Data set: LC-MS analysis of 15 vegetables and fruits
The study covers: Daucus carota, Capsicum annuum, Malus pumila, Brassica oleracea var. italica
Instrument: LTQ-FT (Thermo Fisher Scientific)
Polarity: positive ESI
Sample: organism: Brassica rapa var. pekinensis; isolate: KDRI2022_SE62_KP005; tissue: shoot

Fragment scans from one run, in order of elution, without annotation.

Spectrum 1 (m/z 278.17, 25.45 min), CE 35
115.96	57
215.10	170
232.91	999
236.21	35
260.03	101
261.17	33
268.68	26

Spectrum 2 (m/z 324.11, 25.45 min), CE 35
143.95	25
161.92	170
211.99	30
268.14	999

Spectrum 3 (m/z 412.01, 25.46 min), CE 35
159.11	54
233.15	57
234.60	86
248.37	110
250.01	263
252.26	59
263.23	85
272.00	90
280.40	58
282.88	53
286.27	43
297.11	73
315.03	461
332.05	999
336.09	276
336.98	68
363.04	61
370.21	48
374.46	150
381.64	66
389.91	188
390.90	68
394.17	113
394.78	68
398.05	54
399.82	96
403.09	128
405.55	319

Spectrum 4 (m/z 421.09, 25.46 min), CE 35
146.93	211
194.91	203
213.06	276
255.85	163
272.79	453
274.33	343
287.60	458
290.26	498
291.76	255
300.11	349
315.08	619
323.81	999
324.49	194
341.17	178
366.20	295
375.33	276
380.28	195
382.73	261
392.91	355
394.63	299
399.97	470
402.83	924
403.60	656
407.66	433
408.64	634
410.23	614
412.30	291
416.23	589

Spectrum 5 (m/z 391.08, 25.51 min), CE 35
112.73	24
131.89	50
148.87	999
166.86	310
233.27	34
247.92	21
251.13	34
256.26	39
260.39	97
278.34	50
278.99	278
293.43	182
294.03	935
301.02	35
315.60	21
340.99	21
346.68	30
354.92	24
357.80	24
372.05	77
373.16	300
374.02	230
378.51	31
380.54	39
381.58	78

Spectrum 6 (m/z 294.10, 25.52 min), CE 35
131.87	999
247.88	31
249.03	93
276.07	613

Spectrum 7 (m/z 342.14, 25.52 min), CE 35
179.98	999
226.97	105
324.17	42
335.67	35

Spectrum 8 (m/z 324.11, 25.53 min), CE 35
143.95	21
161.89	126
212.10	28
268.14	999

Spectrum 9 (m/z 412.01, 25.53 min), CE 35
135.77	74
206.10	48
226.31	70
231.00	47
233.03	120
250.08	319
263.94	71
267.15	59
269.95	56
280.79	173
315.00	440
316.10	59
323.14	53
332.10	999
336.21	80
347.29	46
353.34	70
365.92	306
366.73	112
369.08	127
382.68	84
384.35	47
393.53	201
394.27	235
395.08	168
400.11	186
401.00	294
405.83	451

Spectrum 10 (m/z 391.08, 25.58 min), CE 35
148.97	999
166.93	224
260.17	53
260.82	37
278.25	50
278.96	172
293.87	808
297.82	34
315.94	25
372.24	70
373.14	134
373.86	155
378.71	23
382.96	46
384.81	42

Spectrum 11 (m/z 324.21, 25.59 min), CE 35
162.00	56
212.04	38
268.12	999

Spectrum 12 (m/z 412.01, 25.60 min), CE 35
135.07	49
249.24	62
250.23	303
271.88	133
280.20	103
282.01	109
289.96	76
299.13	83
308.13	120
309.33	74
314.99	791
318.91	96
332.07	999
336.05	187
350.10	69
351.60	117
366.12	143
367.20	67
382.46	184
386.17	259
391.62	123
393.03	211
394.30	300
394.95	89
397.21	192
399.51	98
403.81	64
405.59	362

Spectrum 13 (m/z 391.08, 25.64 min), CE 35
131.96	38
148.95	999
166.96	287
229.27	36
242.79	25
244.22	35
258.36	27
259.19	28
260.60	74
275.99	46
278.97	258
293.78	879
371.18	23
373.02	280
373.81	187
376.97	46
378.55	35
381.85	66
385.28	26

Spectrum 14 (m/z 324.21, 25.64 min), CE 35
161.99	29
212.09	31
268.13	999

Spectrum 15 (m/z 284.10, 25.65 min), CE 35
151.89	999
168.90	36

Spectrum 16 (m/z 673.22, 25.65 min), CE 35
237.88	231
247.15	378
300.35	343
332.14	186
349.04	964
412.71	345
445.20	426
487.32	652
493.26	664
525.32	362
544.25	761
598.42	310
612.24	240
628.19	116
637.28	689
651.50	668
655.69	999

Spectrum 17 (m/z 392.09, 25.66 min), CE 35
112.78	38
148.92	999
149.93	200
166.98	257
167.82	60
175.04	34
229.91	59
251.13	137
258.38	30
259.76	134
260.60	121
278.98	145
279.92	42
291.86	54
294.79	299
316.30	57
320.27	33
347.15	143
350.94	90
356.27	53
371.00	87
373.61	28
374.22	100
374.93	59
382.85	62
383.46	64
385.52	190
386.43	116

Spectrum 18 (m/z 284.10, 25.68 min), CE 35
151.93	999

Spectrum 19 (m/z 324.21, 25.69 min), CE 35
212.01	37
268.14	999

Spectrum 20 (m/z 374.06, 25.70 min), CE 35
115.88	29
131.95	999
293.31	29
294.01	144
355.38	58
356.18	114
358.55	22
361.64	23
364.89	83

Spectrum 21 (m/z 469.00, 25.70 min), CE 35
162.16	78
172.00	100
273.07	117
289.17	582
306.11	999
307.24	213
321.92	102
336.70	72
340.19	84
353.09	94
366.10	78
371.35	109
393.25	410
393.98	73
411.89	255
417.60	114
419.39	98
422.14	129
422.92	101
427.89	338
431.14	163
431.85	78
436.81	108
441.77	229
450.07	273
451.06	180
457.86	462
460.20	67

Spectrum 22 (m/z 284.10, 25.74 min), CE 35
151.91	999

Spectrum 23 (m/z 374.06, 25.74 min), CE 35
116.02	35
131.84	999
147.02	31
242.07	21
259.09	37
293.10	39
294.00	94
338.08	33
340.02	29
355.50	44
356.17	146
361.98	25
362.83	21
364.92	67
367.65	70

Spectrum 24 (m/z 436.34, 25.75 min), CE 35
149.05	61
256.67	23
278.77	21
309.22	23
316.24	23
368.30	27
390.49	163
391.13	999
418.15	44
419.13	60
424.39	48
427.55	25
430.15	22

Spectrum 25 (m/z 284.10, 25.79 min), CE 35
122.98	28
151.96	859
152.93	999
197.07	33
225.15	34
243.10	39
243.99	44
267.00	61
276.46	21

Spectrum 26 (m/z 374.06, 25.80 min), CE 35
116.02	54
131.94	999
147.20	21
211.85	22
259.15	40
275.41	48
293.85	99
327.92	22
355.64	56
356.29	112
360.15	43
363.68	28
365.01	37
367.55	106

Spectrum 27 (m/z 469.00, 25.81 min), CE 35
156.02	76
162.11	107
192.03	178
212.97	83
264.24	99
268.89	148
270.07	98
281.28	59
285.18	58
288.74	236
300.90	63
306.11	812
307.13	194
339.86	367
352.48	97
353.63	92
376.22	97
386.81	85
392.98	397
394.17	84
405.26	116
424.79	101
427.87	135
438.82	81
450.11	337
451.25	999
452.32	79
460.37	82

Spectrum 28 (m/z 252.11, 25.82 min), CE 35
135.87	999
234.02	46

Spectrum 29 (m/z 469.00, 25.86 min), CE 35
166.96	183
191.90	134
231.19	94
239.37	60
287.27	65
289.14	77
289.92	90
306.14	999
307.31	298
311.47	78
338.83	131
340.12	631
347.82	63
388.57	130
391.99	323
393.08	418
394.41	312
402.82	167
404.00	82
409.52	89
412.03	111
422.17	163
427.50	96
435.65	92
442.78	68
450.21	390
451.15	345
456.62	232

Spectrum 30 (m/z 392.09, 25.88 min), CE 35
148.95	999
149.90	238
166.93	262
168.00	36
230.12	30
251.06	32
259.93	56
260.83	168
276.29	30
278.97	252
279.93	125
294.92	105
311.50	50
342.24	100
345.77	49
347.10	171
353.69	71
356.20	34
373.58	140
374.36	123
378.28	45
379.91	145
380.52	71
381.23	82
382.60	68
383.69	53
385.57	153
386.34	160

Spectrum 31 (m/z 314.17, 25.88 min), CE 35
115.92	144
135.98	215
151.95	85
154.94	58
170.44	26
171.08	211
199.04	999
213.11	146
268.95	37
270.11	125
282.45	29
296.04	364
296.95	42
305.00	50
305.86	23
307.89	59

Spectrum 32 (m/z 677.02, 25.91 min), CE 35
344.25	320
390.74	336
428.71	457
450.82	149
462.07	213
491.54	204
502.28	138
503.04	160
507.31	226
528.04	397
528.68	105
529.54	276
551.08	189
566.27	226
583.06	853
586.82	244
595.12	127
596.94	485
630.92	116
632.13	193
659.64	383
665.25	999

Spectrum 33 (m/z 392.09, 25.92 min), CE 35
129.22	24
148.94	999
149.93	53
166.91	253
168.04	35
198.89	59
247.86	45
250.95	65
257.21	28
260.39	112
261.33	55
271.07	68
278.91	222
280.15	26
293.81	58
295.00	70
328.05	47
329.97	31
332.08	30
338.78	59
347.14	66
348.18	42
353.50	25
374.20	219
380.15	202
382.28	44
382.98	66
385.79	118

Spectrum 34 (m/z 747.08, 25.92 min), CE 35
307.98	211
386.08	418
439.02	355
453.78	145
487.28	271
533.24	469
560.94	563
584.38	651
682.43	204
711.43	223
716.05	519
728.70	999

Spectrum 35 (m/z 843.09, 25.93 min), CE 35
371.09	379
578.53	833
623.68	460
825.88	999

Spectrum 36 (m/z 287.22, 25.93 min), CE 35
115.85	83
123.93	563
124.92	664
148.81	136
160.98	74
188.85	72
191.11	64
199.14	236
222.89	103
224.99	358
227.07	79
230.98	65
233.05	204
240.88	150
243.15	151
245.13	89
245.89	83
251.13	824
264.14	112
269.01	999
269.95	326
270.95	63
272.47	75
275.15	131
278.54	642
279.50	78
280.76	75
282.63	81

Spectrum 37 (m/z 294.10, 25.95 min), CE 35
131.89	999
249.02	119
276.05	233

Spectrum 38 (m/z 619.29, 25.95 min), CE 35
213.11	51
230.06	105
241.05	151
243.00	35
248.22	525
259.16	374
260.31	43
324.12	34
342.07	206
359.31	562
360.16	177
371.99	365
377.16	214
393.34	82
427.32	172
445.41	90
455.15	110
457.26	101
470.30	48
473.25	468
488.08	53
500.40	34
506.26	246
508.14	34
583.21	134
584.06	42
601.27	999
610.04	65

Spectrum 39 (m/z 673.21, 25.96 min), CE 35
365.04	329
397.03	257
409.20	338
460.43	375
471.49	419
486.24	480
493.31	379
509.06	236
555.35	370
558.69	493
560.26	452
565.36	269
583.36	574
593.17	999
618.05	419
654.22	979
655.07	919
656.89	277

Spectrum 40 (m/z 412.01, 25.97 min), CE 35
233.09	160
250.09	837
264.21	326
278.85	408
283.07	139
284.38	149
289.33	167
298.26	145
303.11	115
314.97	619
332.04	999
335.90	125
340.56	156
350.12	170
351.19	251
363.36	338
365.29	180
368.94	796
374.17	160
375.94	102
381.57	107
388.35	192
393.45	740
394.13	508
399.28	495
399.99	162
402.55	350
406.03	263

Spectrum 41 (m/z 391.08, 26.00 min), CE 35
131.93	30
149.00	999
166.95	221
174.81	33
191.17	21
198.01	30
256.07	26
259.23	35
260.58	72
276.34	33
278.90	290
293.36	84
293.96	599
326.00	49
361.42	22
368.52	21
372.23	106
373.27	177
373.98	90
378.83	20
379.54	57
384.73	70

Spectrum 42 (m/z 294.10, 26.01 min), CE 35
131.96	999
248.56	44
249.17	120
276.05	240
277.30	21
288.84	33

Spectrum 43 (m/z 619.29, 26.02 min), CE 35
213.06	41
230.13	141
231.07	80
240.91	78
242.98	116
248.14	860
259.02	316
323.20	64
324.21	31
341.48	48
342.14	229
359.16	414
360.23	210
372.10	534
377.24	233
427.19	189
445.17	128
452.24	28
455.07	70
470.31	30
473.09	484
488.20	95
506.36	188
538.22	33
539.23	30
583.44	97
596.71	47
601.36	999

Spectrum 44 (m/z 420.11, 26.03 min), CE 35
143.85	22
161.98	141
178.93	751
233.10	27
272.17	27
273.00	185
291.04	415
308.05	999
345.07	200
401.04	35
402.09	27

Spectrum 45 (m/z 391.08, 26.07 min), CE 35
148.86	999
166.96	215
228.92	38
251.12	48
260.06	30
260.68	46
278.32	28
279.01	228
293.75	628
304.97	22
355.07	27
371.96	52
373.13	235
373.96	56
379.48	43
384.54	61
385.75	25

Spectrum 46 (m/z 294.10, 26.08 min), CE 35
131.87	999
143.94	23
248.95	155
276.03	222

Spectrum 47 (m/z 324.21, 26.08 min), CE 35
212.05	28
268.13	999

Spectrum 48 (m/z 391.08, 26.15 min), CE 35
132.05	24
148.98	999
166.90	148
228.37	40
251.11	42
259.19	20
260.33	67
261.01	36
262.11	21
279.00	277
293.94	736
358.56	36
368.74	32
372.25	31
373.17	161
373.83	128
382.25	62
385.39	87

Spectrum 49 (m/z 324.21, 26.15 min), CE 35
129.91	21
212.13	34
268.11	999
315.25	34

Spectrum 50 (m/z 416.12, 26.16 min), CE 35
121.92	32
149.94	772
168.01	999
301.10	47

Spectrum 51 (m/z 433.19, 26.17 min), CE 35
147.98	100
229.13	37
240.16	23
243.04	23
247.13	898
257.85	66
267.89	31
285.93	999
300.13	36
338.03	21
343.99	21
362.16	27
373.25	36
374.32	32
397.15	199
401.77	21
415.18	969
423.96	108
426.91	21
